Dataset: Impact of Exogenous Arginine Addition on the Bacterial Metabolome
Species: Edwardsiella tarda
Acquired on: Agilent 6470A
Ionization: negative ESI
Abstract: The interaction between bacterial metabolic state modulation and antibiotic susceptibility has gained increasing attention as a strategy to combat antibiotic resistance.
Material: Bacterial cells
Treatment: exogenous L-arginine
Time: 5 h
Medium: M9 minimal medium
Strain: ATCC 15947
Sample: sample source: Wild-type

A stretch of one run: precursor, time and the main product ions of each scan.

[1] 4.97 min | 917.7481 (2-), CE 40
strong (>30%): 140.0105 767.7218 808.2491 817.7296 867.7389 868.2396 917.7440
medium (5-30%): 161.0443 182.0213 221.0655 242.0434 383.1190 545.1710 668.1785 707.2264 727.2219 768.2275 808.7419 818.2290 830.2283 858.7288 908.7370

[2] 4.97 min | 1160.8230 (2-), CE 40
strong (>30%): 383.1188 1060.8090 1061.3091 1110.8188 1111.3154 1111.8104 1160.8308
medium (5-30%): 161.0440 182.0211 221.0659 242.0431 545.1727 707.2279 1010.8114 1011.3027 1051.8092 1061.8115 1101.8142 1102.3033 1151.8251 1152.3188 1152.8104

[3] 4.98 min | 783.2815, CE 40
strong (>30%): 78.9577 108.8932 113.0347 127.0500 128.0343 184.0720 302.9726 499.9342 765.2741 783.2902
medium (5-30%): 180.0572

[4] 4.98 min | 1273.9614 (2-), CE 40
strong (>30%): 1273.9636
medium (5-30%): 214.0712 216.0504 219.1910 1192.4379 1192.9360 1193.4308 1264.4645 1264.9442
weak (<5%): 186.0768 198.0407 258.0616 300.0732 318.0840 419.1342 1213.4292 1213.9296 1214.4005 1228.4591 1265.4385 2301.3235 2302.0986

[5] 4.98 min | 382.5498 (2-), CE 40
strong (>30%): 78.9578 134.0460
medium (5-30%): 66.2595 76.1271 84.3439 96.9686 111.1218 112.9938 129.4559 158.9240 164.2591 303.4401 339.0741 382.5496 694.7269

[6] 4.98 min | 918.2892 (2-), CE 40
strong (>30%): 140.0105 217.5826 221.0658 383.1193 545.1707 727.2233 758.2402 768.2245 808.2493 808.7502 818.2324 868.2393 868.7397
medium (5-30%): 161.0441 182.0213 707.2315 727.7205 809.2415 818.7285 859.2435 869.2650 909.2563

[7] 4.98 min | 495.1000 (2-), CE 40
strong (>30%): 78.9578 219.6426 495.1004
medium (5-30%): 94.8631 99.6964 111.0191 128.0344 134.0457 138.3378 150.6550 158.9257 201.1605 219.6161 273.9519 772.6006 813.2358

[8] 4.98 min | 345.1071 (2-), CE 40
strong (>30%): 59.3728 128.0340 145.7518 146.0449 155.5835 309.1161 444.5920 477.0456
medium (5-30%): 61.7877 104.7574 232.1096 290.4582

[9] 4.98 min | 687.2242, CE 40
strong (>30%): 78.9578 128.0341 168.0271 643.2371
medium (5-30%): 91.8740 117.0185 234.1307 297.0717 427.7826 514.1951

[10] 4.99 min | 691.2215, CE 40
strong (>30%): 128.0343 619.2349
medium (5-30%): 78.9575 286.0544 355.8128 468.3826 583.7998

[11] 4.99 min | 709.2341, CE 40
strong (>30%): 105.0727 128.0340 129.9646 146.0448 230.9085

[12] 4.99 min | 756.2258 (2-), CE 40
strong (>30%): 221.0660 383.1182 565.1689 596.1884 646.1960 646.6967 756.2216
medium (5-30%): 113.0230 161.0444 179.0554 217.7271 484.1403 515.1606 535.1577 544.1658 544.6664 545.1702 565.6716 616.1841 696.2045 707.2277 869.2827

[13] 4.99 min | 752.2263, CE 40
strong (>30%): 128.0338 168.0272 217.8487 217.8761 297.0698 752.2285
medium (5-30%): 63.8940 110.1317 146.0447 149.9723 406.1136 433.1259 623.1851

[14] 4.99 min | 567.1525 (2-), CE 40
strong (>30%): 78.9578 567.1494
medium (5-30%): 96.9683 111.0183 128.0337 158.9243 218.0021 218.0294 272.9559 323.0268 384.9806 402.9931 731.3144
weak (<5%): 127.0500 150.0159 154.0964 176.9344 301.0399 385.1721 403.1822 438.0932 546.2396

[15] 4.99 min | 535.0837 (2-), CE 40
strong (>30%): 78.9578
medium (5-30%): 76.7939 78.7494 82.8168 96.9680 116.3593 134.0461 141.0889 143.0445 154.2705 285.2162 303.4568 313.8423 408.0132 427.2060 535.0789 695.5110

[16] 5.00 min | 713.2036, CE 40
strong (>30%): 78.9578 128.0338 168.0267 297.0694 641.2228
medium (5-30%): 212.8084 224.8343 232.7563 235.0710

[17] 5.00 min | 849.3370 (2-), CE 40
strong (>30%): 128.0340 849.3378
medium (5-30%): 189.0869 217.8607 831.3163
weak (<5%): 128.0698 145.0964 155.7450 202.0704 257.3486 300.1179 303.4293 304.1013 370.9730 404.8513 405.1508 548.2082 623.0101 874.8975 1095.3909 1524.0083

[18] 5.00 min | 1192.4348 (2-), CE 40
strong (>30%): 1192.4399
medium (5-30%): 214.0713
weak (<5%): 186.0760 198.0400 215.0746 216.0505 218.0801 256.0823 258.0615 298.0952 298.2204 300.0720 318.0826 999.3671 1092.9100 1093.4086 1098.8938 1155.4386 1155.9332 1183.4365 1183.9291 1184.4181

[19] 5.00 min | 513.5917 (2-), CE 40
strong (>30%): 78.9578 111.0184 134.0459 217.0840
medium (5-30%): 79.6550 96.9687 109.9419 119.9281 211.0012 217.0480 261.0753 272.9125 374.9167 397.3580 513.5952 620.1948 695.7796

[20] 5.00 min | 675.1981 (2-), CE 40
strong (>30%): 99.0074 221.0666 383.1178 484.1440 515.1641 565.1723
medium (5-30%): 101.0234 113.0232 128.0338 161.0448 179.0550 263.0790 303.4437 382.1096 454.1334 463.1367 535.1580 545.1751 565.6736 666.1958 675.2075 707.2282

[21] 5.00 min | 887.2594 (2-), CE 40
strong (>30%): 221.0660 383.1189 545.1696 646.1968 727.2241 837.2521 837.7556 887.2548
medium (5-30%): 161.0446 179.0547 263.0760 544.1626 616.1857 625.1917 646.6989 677.2081 697.2100 707.2250 727.7233 777.2336 828.2491 869.2784

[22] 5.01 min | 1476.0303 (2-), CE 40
strong (>30%): 523.1672 1213.9353 1476.0411
medium (5-30%): 214.0713 216.0501 257.0778 275.0897 300.0714 505.1576 524.1704 1213.4414 1214.4330 1214.9467 1466.5540 1467.0416 2427.8750 2428.8760 2429.8801
weak (<5%): 239.0674 318.0825 394.1261 2300.9883

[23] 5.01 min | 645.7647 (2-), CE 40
strong (>30%): 128.0340 645.7653
medium (5-30%): 99.0073 100.0389 127.0499 161.0444 189.0873 200.1027 202.0711 280.8954 300.1160 303.4336 383.1190 596.1926 628.2459 636.7657 1114.3419
weak (<5%): 101.0231 131.0320 297.5872 302.8391 426.7597

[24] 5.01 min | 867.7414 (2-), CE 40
strong (>30%): 140.0107 767.7277 817.7308 867.7354
medium (5-30%): 182.0219 221.0661 242.0430 303.4381 348.8991 383.1191 390.4186 418.8437 574.8001 768.2351 808.7269 818.2292 1467.3602

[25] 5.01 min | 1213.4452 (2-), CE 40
strong (>30%): 1213.4457
medium (5-30%): 214.0713 216.0505 1214.9518
weak (<5%): 186.0759 198.0399 215.0745 258.0612 300.0719 303.3465 303.4717 318.0822 1020.3680 1113.9200 1114.4148 1114.9087 1119.8975 1120.3928 1176.9364 1204.4401 1204.9335 1205.4337

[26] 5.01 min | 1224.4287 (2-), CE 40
strong (>30%): 214.0713 280.0434 688.2177
medium (5-30%): 177.0158 186.0762 198.0400 216.0505 221.0060 258.0617 298.0540 300.0719 449.1773 670.2058 689.2206 887.2658 1080.3652 1130.8918 1131.3859 1131.8844 1215.4297 1215.9240 1216.4193

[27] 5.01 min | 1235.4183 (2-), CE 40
strong (>30%): 1235.4205
medium (5-30%): 214.0712 280.0433
weak (<5%): 177.0159 186.0761 216.0508 221.0058 543.0834 561.0936 670.2090 688.2187 887.2668 1061.3457 1061.8416 1091.3591 1091.8542 1141.8815 1142.3732 1142.8589 1225.4214 1225.9198 1226.4148

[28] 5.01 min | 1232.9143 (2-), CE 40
strong (>30%): 1232.9196
medium (5-30%): 214.0714 296.0093 704.1866
weak (<5%): 210.0077 216.0507 252.0188 253.9982 644.1621 686.1734 843.2090 859.2415 903.2354 1058.3317 1058.8480 1088.3474 1138.8751 1139.3717 1139.8672 1223.4132 1223.9082 1224.4028

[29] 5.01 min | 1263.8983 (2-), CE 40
strong (>30%): 1263.9060
medium (5-30%): 214.0715 1214.4341 1214.9276
weak (<5%): 208.9787 216.0506 300.0721 318.0832 581.1367 655.1360 715.1566 1213.4395 1215.4359 1223.9139 1240.4009 1240.8878 1241.3868 1241.9111 1245.3889 1245.9088 1254.4055 1254.8890

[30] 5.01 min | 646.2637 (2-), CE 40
strong (>30%): 128.0341 646.2621
medium (5-30%): 99.0071 100.0390 102.0543 112.0384 124.0396 146.0446 189.0868 260.1039 300.1196 303.4362 629.2237 636.7513
weak (<5%): 101.0229 128.0700 221.0660 303.4717 383.1200 596.1900 695.7661 1002.1610

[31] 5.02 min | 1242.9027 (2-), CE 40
strong (>30%): 1069.3264 1069.8239 1224.9320 1225.4274 1242.9050
medium (5-30%): 186.0771 214.0712 216.0505 280.0437 296.0094 577.0661 688.2194 887.2644 903.2346 1070.3409 1192.8547 1212.9329 1213.4441 1213.9375 1224.4452 1225.9216 1235.4072

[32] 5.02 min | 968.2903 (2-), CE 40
strong (>30%): 221.0658 383.1194 727.2217 808.2527 808.7526 918.2816 918.7827 968.2863
medium (5-30%): 161.0443 179.0546 303.4329 545.1719 696.2933 707.2299 727.7284 758.2452 758.7436 778.2393 858.2594 869.2729 909.2792 909.7654

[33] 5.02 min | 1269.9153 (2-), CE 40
strong (>30%): 186.0761 217.7246 280.0434 1072.3335 1072.8359 1213.4449 1213.9371 1235.4176 1235.9211 1251.3799
medium (5-30%): 214.0719 543.0799 887.2631 898.2640 909.2543 1073.3337 1214.4312 1236.4307 1246.4146 1251.8835 2306.7273 2307.7273

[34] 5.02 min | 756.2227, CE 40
strong (>30%): 59.0126 71.0125 99.0074 101.0230 565.1686 596.1873 695.4148 739.2805
medium (5-30%): 78.9571 123.8898 176.0024 336.9119 368.4395 408.3340

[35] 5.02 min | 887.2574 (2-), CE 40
strong (>30%): 218.1449 221.0662 383.1183 545.1718 646.1965 727.2217 837.2526 837.7521 887.2523
medium (5-30%): 161.0445 179.0544 218.1186 263.0768 565.1714 646.6982 677.2120 697.2164 706.2089 707.2301 727.7261 777.2325 828.2385

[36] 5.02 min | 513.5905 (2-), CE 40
strong (>30%): 78.9579 111.0190 134.0459 261.0742
medium (5-30%): 74.3082 74.7490 88.4906 96.9680 100.5263 103.6217 117.4216 127.3675 211.0005 217.0469 217.0841 219.5170 303.4371 406.2120 513.5956 551.5911 634.0936 843.5471

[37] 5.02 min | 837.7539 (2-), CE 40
strong (>30%): 161.0442 221.0656 383.1206 646.1989 727.2223 727.7253
medium (5-30%): 124.8174 131.0338 182.4543 225.0231 274.7505 303.4624 331.4305 374.8158 463.1981 545.1714 677.2173 694.7590 706.2233 707.2278 1146.1377

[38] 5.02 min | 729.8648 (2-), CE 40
strong (>30%): 128.0341
medium (5-30%): 102.0547 146.0446 239.0670 257.0776 411.1408 662.2421 712.2326
weak (<5%): 127.0501 169.0968 195.0767 213.0873 275.0874 300.1089 386.1493 454.1475 583.1881 601.2002 729.8671

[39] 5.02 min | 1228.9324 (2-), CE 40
strong (>30%): 214.0712 1213.4276 1228.9359
medium (5-30%): 198.0395 216.0505 300.0715 1212.4299 1212.9291 1213.9281 1214.4375 1219.4373 1219.9291 1224.4213 1224.9154 1225.4272 1232.4144 1232.9082 1233.4146
weak (<5%): 1214.9414 1220.9119 1225.9224 1243.4009

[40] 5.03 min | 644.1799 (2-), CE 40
strong (>30%): 99.0074 128.0341 302.6637 303.4584 383.1216
medium (5-30%): 95.9285 126.0655 126.9368 131.7149 183.0517 278.3947 297.8096 503.6661 612.9364 657.0320 691.5302 802.6649

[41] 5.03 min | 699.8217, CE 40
strong (>30%): 64.9804 71.0789 78.9579 188.8981 239.2942 281.0483 461.6610 696.4882

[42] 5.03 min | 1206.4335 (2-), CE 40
strong (>30%): 1206.4281
medium (5-30%): 214.0720 216.0513 303.4353 441.6897 698.5742 1213.4296 1213.9423 1214.4536 1214.9551 2298.5142

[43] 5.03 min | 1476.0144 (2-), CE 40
strong (>30%): 214.0709 523.1674 1213.4459 1213.9391
medium (5-30%): 216.0504 257.0798 275.0891 300.0725 505.1639 524.1747 1172.4341 1214.4135 1214.9620 1466.5377 1467.0275 2427.8806 2428.8757 2429.8762
weak (<5%): 303.4639 318.0815 696.5338 1382.0126

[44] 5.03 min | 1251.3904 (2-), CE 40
strong (>30%): 1251.3921
medium (5-30%): 171.9694 214.0723 280.0440 720.1537 1077.3121 1232.9191
weak (<5%): 213.9800 216.0514 225.9798 267.9910 299.9821 311.9818 503.0993 660.1335 1077.8219 1157.3517 1157.8542 1158.3455 1213.9430 1214.4254 1233.4196

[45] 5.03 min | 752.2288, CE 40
strong (>30%): 128.0340 168.0268 217.9592 217.9863 297.0702 752.2263
medium (5-30%): 75.9697 270.9155 739.8231

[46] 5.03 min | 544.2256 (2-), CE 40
strong (>30%): 544.2263
medium (5-30%): 78.9578 85.7853 88.0391 109.1455 128.0336 157.0177 168.0264 194.5817 300.1596 303.4416 313.3595 535.8828 695.9221

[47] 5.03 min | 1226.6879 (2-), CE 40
strong (>30%): 214.0713 280.0433 1132.3939 1216.9318 1217.4286
medium (5-30%): 177.0157 186.0760 198.0403 215.0746 216.0488 221.0057 281.0471 300.0717 306.5917 688.2184 689.2227 690.2246 888.2723 1132.8851 1213.4424 1213.9407 1217.9127

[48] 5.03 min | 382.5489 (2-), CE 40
strong (>30%): 78.9578 134.0456
medium (5-30%): 55.7646 60.5598 74.0861 83.6558 102.6892 106.7568 106.9653 136.5886 137.6808 153.5441 158.9233 302.4063 303.4161 303.4513 312.4619 332.9161 382.5518 546.9026 686.1450 695.7339

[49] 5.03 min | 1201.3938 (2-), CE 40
strong (>30%): 164.7830 169.7847 214.0697 224.8174 303.4374 411.4595 456.1011 686.2066 1162.9890 1214.4518 2260.5974 2301.1287

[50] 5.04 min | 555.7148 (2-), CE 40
strong (>30%): 218.3103
medium (5-30%): 162.9735 176.6893 189.8442 358.1055 546.7139 547.2115 555.7199

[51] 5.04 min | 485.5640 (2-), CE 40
strong (>30%): 78.9580 111.0188 134.0458 218.7921
medium (5-30%): 83.5274 96.9683 117.1247 138.9961 180.0330 240.2154 258.4389 300.0815 449.3461 485.5631

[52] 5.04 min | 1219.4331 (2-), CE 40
strong (>30%): 214.0713 1213.4418 1213.9362 1214.4342 1214.9430 1224.4340 1224.9269 1225.4231
medium (5-30%): 186.0779 215.0755 216.0509 280.0425 300.0718 303.4474 688.2096 696.0968 1185.7891 1186.0918 1186.4131 1215.4425 1225.9167 1226.4368

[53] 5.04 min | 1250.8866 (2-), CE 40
strong (>30%): 1250.8878
medium (5-30%): 171.9695 213.9799 214.0717 280.0430 311.9814 503.0968 720.1558 1077.3043 1077.8035 1157.3439 1157.8562 1213.4443 1213.9303 1214.4236 1232.9108
weak (<5%): 212.9727 225.9804 303.4368 660.1412 702.1505 1233.4182

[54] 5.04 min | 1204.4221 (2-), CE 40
strong (>30%): 1204.4240
medium (5-30%): 214.0711 217.7628
weak (<5%): 186.0756 198.0390 216.0508 217.7886 221.0067 280.0433 298.0565 300.0731 646.2115 688.2157 1110.3961 1111.3901 1194.9315 1195.4414 1195.9331 1205.9351 1213.4601 1213.9473 1214.4417

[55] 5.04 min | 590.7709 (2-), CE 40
strong (>30%): 113.0345 217.6006 581.7698 590.7748
medium (5-30%): 88.0392 119.2917 127.0497 128.0345 141.8847 201.0998 217.5745 303.4432 458.7089 480.7147 559.7444 582.2682 605.3208 926.0223 1168.7009

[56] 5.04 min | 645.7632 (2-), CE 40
strong (>30%): 645.7653
medium (5-30%): 95.3505 100.0396 128.0343 222.7319 300.9741 303.4467 695.5214
weak (<5%): 112.1956

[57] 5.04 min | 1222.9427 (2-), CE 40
strong (>30%): 214.0712 280.0432 688.2171 1130.8901 1213.4432 1213.9390 1214.4305 1222.9485
medium (5-30%): 177.0165 186.0759 198.0399 216.0510 218.9719 221.0056 300.0716 306.0921 449.1784 887.2665 1215.4203 1224.9445 1232.4095 1232.9078

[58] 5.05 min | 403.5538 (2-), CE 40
strong (>30%): 78.9578 134.0460 267.2328
medium (5-30%): 157.0608 158.9240 218.6116 218.9703 224.4270 224.8039 224.8258 403.5556 412.9715 527.5494

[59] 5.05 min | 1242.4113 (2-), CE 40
strong (>30%): 1224.4309 1224.9304 1242.4137
medium (5-30%): 214.0711 216.0508 217.8849 280.0446 688.2210 1069.3232 1204.9326 1205.4325 1213.4443 1225.4199 1232.9019
weak (<5%): 171.9697 300.0716 887.2726 1067.8278 1204.4346 1212.4459 1213.9453 1233.9030

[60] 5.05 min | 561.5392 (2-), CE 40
strong (>30%): 78.9579
medium (5-30%): 112.9744 128.0339 142.2091 147.1715 156.0357 303.1170 303.4565 561.5413 695.7340

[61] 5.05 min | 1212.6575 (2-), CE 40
strong (>30%): 214.0715
medium (5-30%): 186.0761 198.0399 216.0504 258.0614 300.0717 303.3468 318.0821 1020.3696 1113.9156 1119.8978 1176.4396 1204.4364

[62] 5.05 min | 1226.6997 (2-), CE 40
strong (>30%): 214.0714 280.0435 1132.3936 1132.8888 1216.9281
medium (5-30%): 177.0160 186.0761 198.0399 215.0744 216.0510 221.0062 281.0464 300.0722 306.5955 449.1765 688.2173 689.2216 690.2252 888.2647 1081.8572 1213.4512 1217.4218

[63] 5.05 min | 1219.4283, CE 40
strong (>30%): 85.0281 100.0390 109.0281 113.0234 115.0024 126.0547 127.0386 142.0497 154.0501 214.0716 1213.4432
medium (5-30%): 186.0780 198.0386 310.1961 801.2977 1011.4399
